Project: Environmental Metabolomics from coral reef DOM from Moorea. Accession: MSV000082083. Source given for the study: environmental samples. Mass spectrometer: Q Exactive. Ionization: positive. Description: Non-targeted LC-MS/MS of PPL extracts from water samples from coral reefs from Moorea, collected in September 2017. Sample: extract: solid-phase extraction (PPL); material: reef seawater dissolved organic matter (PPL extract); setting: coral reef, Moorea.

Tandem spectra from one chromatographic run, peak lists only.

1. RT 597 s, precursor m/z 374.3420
83.086	1
85.101	11
114.128	11
126.128	2
127.148	1
135.080	3
166.123	2
177.128	1
191.143	1
248.201	2
261.221	2
292.263	2
374.342	100

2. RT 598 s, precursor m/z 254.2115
79.055	5
81.070	19
83.086	14
85.101	5
93.070	9
95.086	30
97.065	5
97.101	10
107.086	10
109.101	23
111.081	5
111.117	6
114.092	4
121.101	14
123.117	5
124.112	8
135.117	17
138.128	12
149.133	6
152.144	17
166.159	10
191.180	13
208.206	42
209.190	9
218.191	7
226.217	8
236.201	8
254.212	100

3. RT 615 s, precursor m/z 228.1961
79.054	5
81.070	39
83.086	35
85.065	6
91.054	6
93.070	12
95.086	100
97.065	8
97.101	27
105.070	7
107.086	8
109.101	66
111.081	11
111.117	5
119.086	19
121.101	6
123.081	5
123.117	8
133.101	23
135.117	6
137.096	9
147.117	13
149.133	8
151.148	12
175.148	74
193.159	30
211.169	9
228.196	11

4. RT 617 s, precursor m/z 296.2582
79.054	15
81.070	62
83.086	31
93.070	35
95.086	63
97.065	11
97.101	15
107.086	33
109.101	45
121.101	39
123.117	23
131.086	11
133.101	11
135.081	9
135.117	43
137.133	15
149.133	19
153.128	60
161.133	10
163.148	13
170.118	9
173.132	12
177.164	9
233.227	21
243.211	29
251.237	10
261.221	49
279.232	100

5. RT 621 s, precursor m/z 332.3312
91.054	39
240.269	23
332.331	100

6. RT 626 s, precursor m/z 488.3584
81.070	14
87.044	14
89.060	100
93.070	26
95.085	21
107.085	16
109.065	13
109.101	15
119.085	15
121.065	56
121.101	18
133.086	68
133.101	16
147.080	18
149.095	13
157.102	12
159.117	14
165.091	52
175.112	14
177.112	17
209.117	17
233.190	20
277.216	32
359.207	61
401.125	19
419.136	12
424.143	20
471.331	38

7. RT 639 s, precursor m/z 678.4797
85.101	14
87.044	22
89.060	100
93.070	6
119.086	4
121.065	24
131.071	7
133.086	68
135.081	10
147.081	15
149.096	14
163.111	9
165.091	11
177.112	18
184.074	5
209.118	4
247.206	16
273.220	4
291.232	37
335.259	4
370.347	16
382.347	22
384.362	6
394.348	14
396.363	5
447.347	4
661.449	7
678.472	6

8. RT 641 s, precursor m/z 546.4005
85.101	25
87.044	10
89.060	100
93.070	6
107.086	3
121.065	37
131.071	3
133.086	73
135.081	5
147.081	12
149.096	8
163.112	5
165.091	25
177.112	21
191.107	4
209.117	14
211.133	3
221.138	3
247.206	27
273.221	2
291.232	41
315.180	3
335.258	10
359.207	3
403.233	19
418.295	3
447.347	5
529.374	20

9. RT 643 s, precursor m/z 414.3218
81.070	2
85.101	21
87.044	2
89.060	49
91.054	2
93.070	8
95.049	1
95.086	2
107.086	2
109.101	2
119.049	1
121.065	69
123.117	1
133.086	26
135.117	1
147.081	6
149.097	1
165.091	45
177.112	7
183.102	4
209.117	12
227.128	3
247.205	6
271.154	100
291.232	6
396.364	1
397.295	7
414.316	11

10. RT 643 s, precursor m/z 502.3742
85.101	22
87.044	8
89.060	100
91.054	3
93.070	9
95.086	3
107.086	4
109.101	3
119.049	3
119.086	4
121.065	59
121.102	3
133.086	79
135.081	7
147.081	15
149.097	11
163.112	6
165.091	47
177.113	20
209.117	19
247.206	25
271.154	8
291.232	45
315.181	3
335.258	6
359.207	50
447.346	6
485.348	28

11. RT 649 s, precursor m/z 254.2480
81.070	23
83.086	49
85.101	6
86.060	9
93.070	11
95.086	22
97.065	12
97.101	37
100.076	16
107.086	13
109.101	14
111.081	12
111.117	12
114.092	16
121.101	20
123.117	9
125.096	8
128.107	9
135.117	23
137.132	7
139.112	6
142.123	6
149.133	19
163.148	10
177.164	5
219.211	41
237.222	28
254.248	100

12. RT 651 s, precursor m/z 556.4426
83.086	2
85.101	18
87.044	5
89.060	100
97.101	4
99.117	2
107.070	1
111.117	3
113.132	2
117.091	7
130.087	1
131.070	3
133.086	55
161.117	1
169.195	2
177.112	18
213.221	3
221.139	3
239.150	1
257.248	7
283.175	2
301.274	4
327.201	2
371.228	5
447.348	3
539.416	9
556.439	2

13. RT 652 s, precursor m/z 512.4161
83.086	2
85.101	17
87.044	3
89.060	100
97.101	4
99.117	2
107.070	1
111.117	3
113.133	2
117.091	6
130.086	1
131.070	1
133.086	56
161.117	1
169.195	2
177.112	18
195.123	1
213.222	3
221.139	3
239.149	3
257.248	8
283.175	2
301.274	5
327.201	9
447.347	3
451.362	1
495.389	13
512.417	3

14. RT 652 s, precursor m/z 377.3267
81.070	3
83.086	3
85.065	3
85.101	43
87.044	1
89.060	100
95.086	2
97.101	3
99.117	3
107.070	7
107.086	2
109.101	2
111.117	2
113.133	1
119.086	2
133.086	47
151.097	8
173.133	2
177.112	10
195.123	44
336.243	2

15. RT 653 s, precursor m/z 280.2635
81.070	87
83.086	58
93.070	21
95.086	100
97.101	45
100.076	17
107.086	25
109.101	74
111.080	14
111.117	15
114.091	20
119.086	17
121.101	31
123.117	40
128.107	16
133.101	28
135.117	29
137.133	20
147.117	26
149.133	26
151.148	16
161.133	22
163.148	22
165.164	16
175.148	19
245.226	67
263.237	98
280.263	65

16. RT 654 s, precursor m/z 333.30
81.070	2
85.101	53
89.060	100
93.070	3
95.086	4
99.117	2
105.070	2
107.070	6
107.086	3
109.102	3
119.085	3
121.101	4
133.086	24
133.101	4
135.117	3
145.101	3
147.117	4
149.133	2
151.097	55
159.117	3
161.133	3
173.132	4
175.148	3
187.148	4
201.163	4
227.180	3
283.242	16
301.214	2

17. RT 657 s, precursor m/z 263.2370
79.055	10
81.070	68
83.086	9
91.054	6
93.070	14
95.086	72
97.101	5
99.081	5
105.070	7
107.086	12
109.101	49
113.096	4
119.086	8
121.101	16
123.117	24
133.101	13
135.117	11
137.133	12
147.117	12
149.133	11
151.148	9
161.133	10
163.148	9
165.164	7
175.148	10
189.164	5
245.227	29
263.237	100

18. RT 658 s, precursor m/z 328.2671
81.070	75
83.086	59
93.070	22
95.086	100
97.101	41
100.076	15
105.070	18
107.086	24
109.101	70
114.092	18
119.086	22
121.101	31
123.117	37
133.101	35
135.117	26
137.133	18
147.117	30
149.133	23
161.133	27
163.148	22
165.164	14
175.148	19
245.227	89
263.237	98
280.264	71
287.241	33
311.240	27
328.264	38

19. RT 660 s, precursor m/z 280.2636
81.070	80
83.086	49
93.070	21
95.086	93
97.101	39
100.076	16
107.086	22
109.101	66
111.117	13
114.092	20
119.086	16
121.101	29
123.117	36
128.107	15
133.101	25
135.117	23
137.133	19
147.117	22
149.133	24
151.148	15
161.133	22
163.148	20
165.164	17
175.148	17
189.164	12
245.227	67
263.237	100
280.263	72

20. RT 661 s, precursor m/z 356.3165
81.070	16
83.086	19
93.070	7
95.086	36
97.065	6
97.101	20
107.086	6
109.101	41
111.081	8
111.117	16
119.086	8
121.101	8
123.117	6
127.112	55
129.128	6
133.101	10
135.117	8
151.148	6
175.148	49
177.164	19
193.159	31
195.175	17
211.170	15
212.201	100
228.196	72
229.180	7
284.259	9
339.291	11

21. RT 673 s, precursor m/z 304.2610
80.050	28
182.978	7
193.883	9
215.860	6
304.263	100

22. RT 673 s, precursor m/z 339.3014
81.070	29
83.086	13
84.045	12
93.070	15
95.086	35
97.101	13
105.070	11
107.086	15
109.102	28
121.101	16
123.117	18
133.101	8
135.117	13
137.133	16
149.133	15
163.148	11
168.175	10
177.164	9
180.139	18
191.180	8
197.165	22
287.237	12
298.347	22
304.264	49
305.247	25
321.290	100
322.273	13
339.302	96

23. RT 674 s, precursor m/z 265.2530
81.070	33
83.086	27
93.070	10
95.086	48
97.101	52
107.086	7
109.101	29
111.117	24
121.101	14
131.008	6
135.117	45
149.133	8
158.957	5
191.178	6
226.047	6
247.242	48
249.881	6
265.253	100

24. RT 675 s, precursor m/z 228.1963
81.070	36
83.086	32
91.055	5
93.070	12
95.086	100
97.065	5
97.101	28
105.070	9
107.086	9
109.101	63
111.081	5
116.952	22
117.960	14
118.968	13
119.086	20
123.117	5
133.101	23
134.962	21
135.117	5
137.096	12
145.955	12
147.117	15
151.149	13
163.965	37
175.148	79
193.159	30
211.170	9
228.196	16

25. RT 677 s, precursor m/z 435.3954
91.054	1
95.086	2
109.101	9
111.118	2
119.086	2
136.112	2
137.096	4
154.123	100
171.150	60
418.369	2

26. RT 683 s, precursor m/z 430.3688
81.070	11
83.086	2
91.054	7
93.070	100
95.049	2
95.086	11
97.101	4
98.097	7
105.070	9
107.086	8
109.101	9
110.097	17
119.086	4
121.101	4
123.117	4
125.096	1
133.101	76
135.117	1
137.132	1
147.117	2
149.097	2
150.128	12
151.112	51
168.139	33
170.154	1
245.228	3
263.237	7
280.263	2

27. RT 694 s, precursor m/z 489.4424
81.070	3
83.086	1
93.070	1
95.086	4
107.086	1
109.101	2
121.101	1
133.101	1
163.149	1
192.176	1
209.202	1
210.186	100
227.212	16
454.401	1
472.415	4
489.437	11

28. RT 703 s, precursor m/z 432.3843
81.070	8
83.086	4
91.054	8
93.070	100
95.049	1
95.086	4
97.101	4
98.097	7
105.070	7
107.086	7
109.101	5
110.097	18
111.081	1
111.117	2
114.091	1
121.102	3
123.117	2
125.096	3
133.101	79
135.117	3
149.133	2
150.128	14
151.112	54
163.149	1
168.139	37
247.242	4
265.253	4
282.279	13

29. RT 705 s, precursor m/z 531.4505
81.946	2
108.110	1
250.177	15
399.368	2
409.788	1
411.311	11
412.988	1
451.301	2
499.423	7
518.568	2
531.450	100

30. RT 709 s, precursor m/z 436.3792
81.070	2
95.086	20
97.101	10
112.112	2
122.097	3
123.081	4
140.107	48
172.134	100

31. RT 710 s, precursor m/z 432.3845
81.070	9
83.086	5
91.054	9
93.070	100
95.049	2
95.085	5
97.101	4
98.097	5
105.070	8
107.086	7
109.065	1
109.101	6
110.097	19
111.081	2
111.117	2
121.101	3
123.117	2
125.096	4
133.101	87
135.117	3
149.133	2
150.128	13
151.112	57
163.149	2
168.139	46
247.243	5
265.253	5
282.279	17

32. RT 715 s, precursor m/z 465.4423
81.070	2
95.086	2
109.102	1
210.186	100
227.212	20
448.414	2

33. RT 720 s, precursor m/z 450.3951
81.070	1
91.054	1
93.070	1
95.086	3
109.101	12
111.117	2
119.086	2
136.112	2
137.096	4
154.123	66
186.149	100
418.369	3

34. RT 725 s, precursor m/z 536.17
91.058	12
149.045	12
167.056	30
190.072	1
221.085	3
223.064	4
225.043	5
239.095	9
267.000	1
281.051	10
283.031	8
299.062	100
322.078	1
342.999	1
344.977	15
359.029	8
415.037	14
447.348	2
503.108	4

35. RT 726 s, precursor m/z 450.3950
81.070	2
95.086	3
109.101	10
119.085	3
137.096	3
154.123	66
186.149	100
418.369	3

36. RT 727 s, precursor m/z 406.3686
79.055	1
81.070	5
83.086	2
91.055	18
93.070	30
95.086	7
109.065	1
109.101	1
110.097	7
119.086	78
125.097	5
136.112	100
138.128	2
141.855	1
142.123	4
145.083	1
148.181	1
151.112	33
168.139	45
173.871	1
256.264	10
282.279	1
365.289	1
374.342	7

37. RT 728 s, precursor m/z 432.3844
79.054	2
81.070	4
83.086	2
91.054	22
93.070	39
95.086	7
105.070	2
107.086	5
108.081	2
109.065	3
109.101	3
110.097	4
117.070	2
119.086	85
121.101	3
123.081	2
123.117	2
125.096	3
133.101	3
135.117	1
136.112	100
137.096	1
138.128	4
151.112	38
168.139	46
282.279	2
308.294	2
400.358	10

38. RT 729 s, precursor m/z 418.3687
79.054	2
81.070	7
83.086	4
85.065	2
91.054	13
93.070	42
95.086	20
97.101	4
105.070	1
107.086	3
109.101	13
110.097	7
111.081	6
111.117	2
119.086	31
121.101	2
123.117	2
135.117	2
136.112	33
137.096	18
149.133	2
154.123	100
247.242	2
265.253	3
282.279	11
400.357	2

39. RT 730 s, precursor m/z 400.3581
81.070	1
91.054	12
93.070	9
117.070	1
119.086	100
136.112	37
282.279	3

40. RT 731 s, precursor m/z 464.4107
81.070	11
90.977	3
91.054	17
93.070	27
95.086	3
109.101	3
110.097	4
119.086	81
123.118	2
125.097	6
133.102	4
136.112	100
151.112	24
168.139	69
200.165	25
227.752	2
255.916	2
282.280	5
309.766	2
365.224	2
396.190	4
400.358	3
402.415	3
432.385	9

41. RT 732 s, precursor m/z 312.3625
90.977	2
107.967	2
271.321	1
312.362	100

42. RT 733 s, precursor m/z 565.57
87.044	1
95.086	2
281.295	32
282.279	100
299.306	21
309.326	27
310.311	97
327.337	20
547.558	2
565.567	15

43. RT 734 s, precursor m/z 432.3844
79.055	2
81.070	3
90.977	1
91.054	22
93.070	37
95.086	5
97.101	1
107.086	3
108.081	2
109.065	2
109.102	2
110.097	5
117.070	3
119.086	75
121.101	3
123.081	2
125.096	3
133.102	2
134.097	1
136.112	100
138.128	5
151.112	35
158.964	1
168.139	42
282.279	2
308.295	1
400.359	7

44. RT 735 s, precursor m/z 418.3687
79.054	1
81.070	7
83.086	4
85.065	1
91.054	10
93.070	33
95.086	20
97.101	5
109.101	13
110.097	7
111.081	5
111.117	1
119.086	31
121.101	1
123.117	3
135.081	3
135.117	1
136.112	27
137.096	19
149.133	1
154.123	100
247.243	4
265.252	3
282.279	12

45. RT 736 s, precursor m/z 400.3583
81.070	1
91.054	13
93.070	10
98.009	1
119.086	100
121.101	2
136.112	37
199.075	1
235.931	1
282.279	2
311.292	2

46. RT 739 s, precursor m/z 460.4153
81.070	6
83.086	4
91.054	8
93.070	100
95.086	4
97.101	4
98.097	3
105.070	6
107.086	4
109.101	5
110.097	17
111.080	1
111.117	2
114.092	2
121.101	2
123.117	2
133.101	75
135.116	2
149.133	1
150.128	13
151.112	63
163.148	1
168.138	30
275.272	3
293.284	4
310.310	14
447.348	3

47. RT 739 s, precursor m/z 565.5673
281.295	28
282.279	100
299.306	21
309.326	30
310.310	98
327.337	19
547.558	1
565.565	14

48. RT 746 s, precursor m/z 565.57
281.295	29
282.279	100
299.306	18
309.326	27
310.311	97
327.337	19
565.565	15

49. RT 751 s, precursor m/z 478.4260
81.070	3
84.081	1
95.086	3
107.086	1
135.117	2
147.117	2
164.143	2
182.154	80
214.180	100
428.390	2
446.400	8

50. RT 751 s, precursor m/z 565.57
85.101	1
95.086	1
109.102	1
216.110	1
250.783	1
281.295	27
282.279	99
299.306	22
309.326	29
310.310	100
327.337	21
547.552	1

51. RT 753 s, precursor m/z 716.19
91.058	16
107.053	7
109.102	1
142.159	5
149.045	2
154.123	4
163.061	6
167.056	8
170.191	2
171.149	1
181.071	12
223.064	5
225.043	5
237.080	96
285.011	2
297.045	1
299.062	2
311.098	4
341.019	4
342.996	4
355.072	1
357.014	13
359.029	45
371.065	16
445.084	100
519.099	2
523.470	2
667.145	1
